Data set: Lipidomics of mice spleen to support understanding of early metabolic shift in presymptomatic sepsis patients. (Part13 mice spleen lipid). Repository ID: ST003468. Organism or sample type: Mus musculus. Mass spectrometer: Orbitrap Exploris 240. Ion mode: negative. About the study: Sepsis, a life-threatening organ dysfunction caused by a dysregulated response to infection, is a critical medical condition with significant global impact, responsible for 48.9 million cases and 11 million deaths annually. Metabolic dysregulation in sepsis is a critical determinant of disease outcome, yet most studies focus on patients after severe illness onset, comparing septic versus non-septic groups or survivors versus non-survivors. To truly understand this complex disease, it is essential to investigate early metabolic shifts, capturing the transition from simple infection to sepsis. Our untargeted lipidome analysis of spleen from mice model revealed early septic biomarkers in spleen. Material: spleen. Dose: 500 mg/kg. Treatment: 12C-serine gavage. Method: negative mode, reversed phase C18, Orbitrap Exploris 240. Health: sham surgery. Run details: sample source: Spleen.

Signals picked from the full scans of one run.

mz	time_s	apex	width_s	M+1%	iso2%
1026.520	473	2.0e5	11	-	-
863.162	473	1.6e5	7	82	79
879.193	474	6.0e5	7	79	70
958.533	474	3.2e5	12	59	18
796.466	474	1.6e5	9	48	39
836.475	474	1.4e5	9	53	-
1004.439	474	1.4e5	9	43	-
875.485	474	1.3e5	9	-	-
822.468	474	1.2e5	8	-	-
868.465	474	5.8e5	9	49	-
936.452	474	2.8e5	10	52	-
223.840	474	1.2e5	18	-	-
876.496	474	1.1e5	9	-	-
502.137	475	3.7e5	16	-	-
773.533	475	2.7e5	10	50	-
818.547	475	2.0e5	12	-	-
998.424	475	1.5e5	10	-	-
1027.524	475	1.1e5	12	-	-
1066.410	475	1.1e5	10	-	-
874.482	476	2.6e5	9	-	-
504.135	476	2.3e5	17	-	-
946.578	476	1.4e5	8	-	-
883.430	476	1.2e5	9	-	-
207.837	476	3.9e5	18	-	-
217.866	476	2.7e5	17	-	-
772.528	476	1.5e5	9	-	-
209.834	477	1.4e5	19	-	-
715.511	479	1.1e5	9	-	-
372.901	480	1.6e5	18	-	-
1064.128	480	1.4e5	11	-	-
1054.090	480	1.1e5	3	-	-
1134.151	480	2.0e5	5	59	-
1055.092	481	3.0e5	12	-	-
1064.222	482	2.7e5	10	-	-
1086.130	482	1.5e5	12	56	-
1092.103	482	6.5e5	12	75	54
1068.066	482	4.7e5	13	89	86
1039.131	482	4.2e5	5	-	-
1048.157	482	3.7e5	3	63	-
1065.126	482	3.3e5	3	-	-
231.932	482	3.2e5	3	-	-
1029.097	482	3.2e5	7	-	-
1038.129	482	3.1e5	13	-	-
1066.209	482	3.1e5	9	-	-
977.131	482	3.0e5	3	64	-
1118.136	482	2.7e5	3	77	57
976.131	482	2.7e5	13	-	-
1058.102	482	2.3e5	9	-	-
967.103	482	2.3e5	12	-	-
1067.136	482	2.1e5	4	-	-
1063.125	482	2.0e5	11	-	-
1110.108	482	1.9e5	12	79	-
1069.133	482	1.9e5	4	-	-
1084.128	482	1.6e5	3	-	-
997.195	482	1.6e5	10	-	-
502.859	482	1.4e5	12	-	-
1031.023	482	1.3e5	5	-	-
904.610	482	1.1e5	6	-	-
836.582	483	6.9e5	9	55	-
1090.105	483	5.5e5	12	-	-
225.025	483	5.4e5	8	-	-
1066.067	483	3.1e5	10	84	-
976.232	483	2.7e5	7	-	-
1028.097	483	2.6e5	12	-	-
1072.179	483	2.6e5	13	-	-
955.123	483	1.9e5	8	56	-
969.098	483	1.7e5	12	-	-
1034.156	483	1.7e5	9	-	-
201.071	483	1.6e5	12	-	-
1090.178	483	1.5e5	9	89	-
1074.178	483	1.4e5	10	-	-
224.027	484	7.1e5	7	-	-
1101.133	484	3.7e5	12	99	69
995.123	484	2.4e5	9	90	-
440.888	484	2.1e5	15	-	-
203.074	484	2.0e5	14	-	-
985.213	484	1.7e5	8	-	-
729.177	484	1.7e5	8	-	-
378.918	484	1.4e5	16	-	-
1036.158	484	1.4e5	4	-	-
987.211	484	1.3e5	9	79	-
1089.183	484	1.3e5	9	-	-
434.872	484	1.3e5	23	-	-
304.914	484	7.3e5	76	-	-
507.121	484	4.2e5	7	-	-
242.944	484	4.1e5	18	-	-
579.070	484	3.5e5	9	58	36
203.082	484	3.2e5	9	-	-
310.931	484	1.9e5	9	-	-
1059.108	484	1.9e5	8	-	-
1028.194	484	1.5e5	10	-	-
1013.230	484	1.3e5	7	-	-
997.122	485	2.9e5	9	60	35
1067.209	485	1.8e5	13	66	-
1078.107	485	1.6e5	10	-	-
509.118	485	1.5e5	6	-	-
953.109	485	1.4e5	4	-	-
1030.456	485	1.2e5	13	-	-
203.087	486	5.9e5	14	-	-
1065.214	486	3.4e5	10	-	-
1073.177	486	2.6e5	11	-	-
1071.179	486	2.4e5	11	-	-
993.201	486	1.6e5	11	-	-
986.212	486	1.6e5	6	-	-
1005.152	486	1.6e5	10	-	-
953.130	486	1.5e5	4	-	-
963.471	486	1.5e5	12	-	-
248.900	486	1.2e5	7	-	-
317.072	486	1.1e5	5	-	-
1100.132	486	3.8e5	11	-	-
669.120	486	3.6e5	8	51	-
741.159	486	2.8e5	8	75	-
900.497	486	2.7e5	11	-	-
995.198	486	2.6e5	11	71	-
288.936	486	2.6e5	29	-	-
895.484	486	2.3e5	12	50	-
853.579	486	2.3e5	18	-	-
1056.096	486	1.9e5	12	-	-
822.481	486	1.8e5	10	49	-
508.122	486	1.8e5	10	-	-
862.490	486	1.8e5	9	-	-
867.185	486	1.7e5	7	61	-
994.202	486	1.7e5	11	-	-
570.846	486	1.3e5	11	-	-
1030.163	486	1.3e5	7	-	-
1133.151	486	1.2e5	3	-	-
227.494	486	1.1e5	16	-	-
1091.106	487	5.7e5	13	-	-
1063.229	487	3.3e5	11	-	-
1076.104	487	1.3e5	12	-	-
832.510	488	7.5e5	12	54	25
1108.109	488	1.8e5	10	-	-
840.575	488	1.7e5	7	-	-
887.565	488	9.0e5	7	47	15
1024.438	488	1.7e5	7	-	-
1057.100	488	1.6e5	12	-	-
848.487	488	1.2e5	10	-	-
894.480	489	5.4e5	9	-	-
962.467	489	2.7e5	9	-	-
767.532	489	2.4e5	9	-	-
966.103	489	2.3e5	6	-	-
968.097	489	2.4e5	16	-	-
901.501	489	1.1e5	7	-	-
793.140	490	3.6e5	7	40	-
866.595	490	2.8e5	9	-	-
736.549	490	2.3e5	10	60	-
787.575	490	2.1e5	8	-	-
983.089	490	1.4e5	7	94	-
920.081	490	1.3e5	6	84	-
811.127	490	1.2e5	5	75	-
294.885	490	1.1e5	21	-	-
837.185	491	7.8e5	10	-	-
749.134	491	6.2e5	9	32	-
892.172	491	3.0e5	10	-	-
930.112	491	2.1e5	7	-	-
931.110	491	2.0e5	7	-	-
960.054	491	2.0e5	8	-	-
862.184	491	1.7e5	8	72	-
654.088	491	1.4e5	8	-	-
961.054	491	2.0e5	7	65	39
593.123	491	2.0e5	20	-	-
929.069	491	1.2e5	4	-	-
862.596	492	9.1e5	9	56	-
865.592	492	5.1e5	10	-	-
796.598	492	4.3e5	8	-	-
927.562	492	3.0e5	8	83	-
744.227	492	2.3e5	8	-	-
671.100	492	2.1e5	7	55	-
982.087	492	1.9e5	7	-	-
788.578	492	1.1e5	7	-	-
859.185	493	3.5e5	8	83	72
653.087	493	2.6e5	9	-	-
744.052	493	1.9e5	8	-	-
958.056	493	1.7e5	9	83	-
655.086	493	1.6e5	7	-	-
933.578	493	1.6e5	8	-	-
800.613	493	1.5e5	8	-	-
970.090	493	1.3e5	10	-	-
993.171	493	1.1e5	5	67	-
782.494	493	3.7e5	8	47	-
912.453	493	1.7e5	7	-	-
838.186	494	3.2e5	10	44	-
918.205	494	1.3e5	5	-	-
896.562	495	3.0e5	12	66	-
570.086	495	2.1e5	7	-	-
864.601	495	1.6e5	10	-	-
958.533	495	1.6e5	11	53	-
810.566	495	9.0e5	10	59	-
521.082	495	8.0e5	8	53	27
790.539	495	4.9e5	12	56	-
879.193	496	3.8e5	7	75	65
844.471	496	2.4e5	14	50	27
1057.044	497	1.2e5	6	-	-
1145.094	497	1.2e5	6	99	96
1132.136	497	1.1e5	8	105	-
902.113	497	3.5e5	9	-	-
894.083	497	2.5e5	12	69	-
812.574	497	1.7e5	8	-	-
818.546	497	1.1e5	10	-	-
893.087	498	2.3e5	10	-	-
